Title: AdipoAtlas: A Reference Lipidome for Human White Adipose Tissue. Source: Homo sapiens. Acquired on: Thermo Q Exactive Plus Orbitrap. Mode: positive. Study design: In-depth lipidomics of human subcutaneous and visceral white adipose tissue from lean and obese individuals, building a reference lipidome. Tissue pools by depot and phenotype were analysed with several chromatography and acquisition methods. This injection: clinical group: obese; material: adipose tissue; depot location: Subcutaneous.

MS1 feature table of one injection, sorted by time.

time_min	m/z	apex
19.72	149.023	2.2e6
19.73	118.065	2.2e6
19.74	114.092	1.6e6
19.75	664.587	2.5e6
19.76	600.569	2.1e6
19.76	670.546	1.1e6
19.79	669.543	2.1e6
19.81	795.634	1.7e6
19.81	114.092	1.6e6
19.82	102.092	2.8e6
19.82	214.095	1.4e6
19.82	620.597	8.3e5
19.84	214.084	1.9e6
19.85	731.577	1.3e6
19.85	796.638	9.1e5
19.85	752.556	6.6e5
19.85	994.715	6.2e5
19.85	149.023	2.5e6
19.86	141.000	5.3e6
19.87	146.980	3.1e6
19.88	730.574	2.5e6
19.88	164.013	1.0e6
19.89	772.621	4.8e6
19.89	821.650	2.2e6
19.89	114.092	1.6e6
19.89	591.535	7.7e5
19.89	1130.753	7.2e5
19.89	632.530	6.9e5
19.91	102.092	3.3e6
19.91	177.055	2.7e6
19.91	118.065	2.1e6
19.91	761.588	8.4e5
19.91	610.541	6.3e5
19.92	646.613	6.0e6
19.92	628.602	2.1e6
19.92	626.572	1.4e6
19.92	605.511	1.1e6
19.92	746.605	1.1e6
19.92	794.603	8.3e5
19.92	600.556	7.0e5
19.93	226.951	1.6e6
19.94	631.527	1.8e6
19.94	684.569	1.2e6
19.94	565.519	6.2e5
19.96	214.095	1.5e6
19.98	214.085	1.5e6
19.99	226.951	1.7e6
20.02	114.092	1.5e6
20.05	616.564	1.3e6
20.06	594.582	1.2e6
20.08	114.092	1.5e6
20.09	903.653	2.3e6
20.09	184.073	1.5e6
20.09	851.639	1.0e6
20.10	223.096	1.4e6
20.10	836.167	8.6e5
20.11	214.084	1.6e6
20.12	114.092	1.5e6
20.14	602.587	1.2e6
20.14	121.123	1.0e6
20.15	102.092	3.6e6
20.15	620.597	3.5e6
20.15	642.579	3.3e6
20.15	774.636	1.8e6
20.15	970.725	1.5e6
20.15	114.092	1.5e6
20.15	904.656	1.4e6
20.15	748.621	1.2e6
20.15	832.663	7.8e5
20.19	223.096	1.3e6
20.24	118.065	2.0e6
20.24	159.030	1.0e6
20.24	149.023	2.5e6
20.24	159.011	2.5e6
20.28	219.174	5.8e5
20.29	214.084	1.7e6
20.30	141.000	5.0e6
20.30	214.095	1.5e6
20.30	160.023	7.9e5
20.31	823.159	7.8e5
20.32	102.092	3.9e6
20.32	184.073	2.3e6
20.33	149.023	2.3e6
20.37	141.000	5.3e6
20.37	184.073	1.9e6
20.37	114.092	1.6e6
20.38	810.152	7.6e5
20.40	184.073	2.3e6
20.40	806.647	1.2e6
20.40	825.624	1.1e6
20.40	816.647	1.0e6
20.41	877.637	2.5e6
20.41	811.656	1.9e6
20.41	827.699	1.9e6
20.41	508.545	6.9e5
20.42	149.023	2.6e6
20.42	159.011	2.4e6
20.42	214.095	1.7e6
20.43	214.085	1.8e6
20.47	177.055	2.8e6
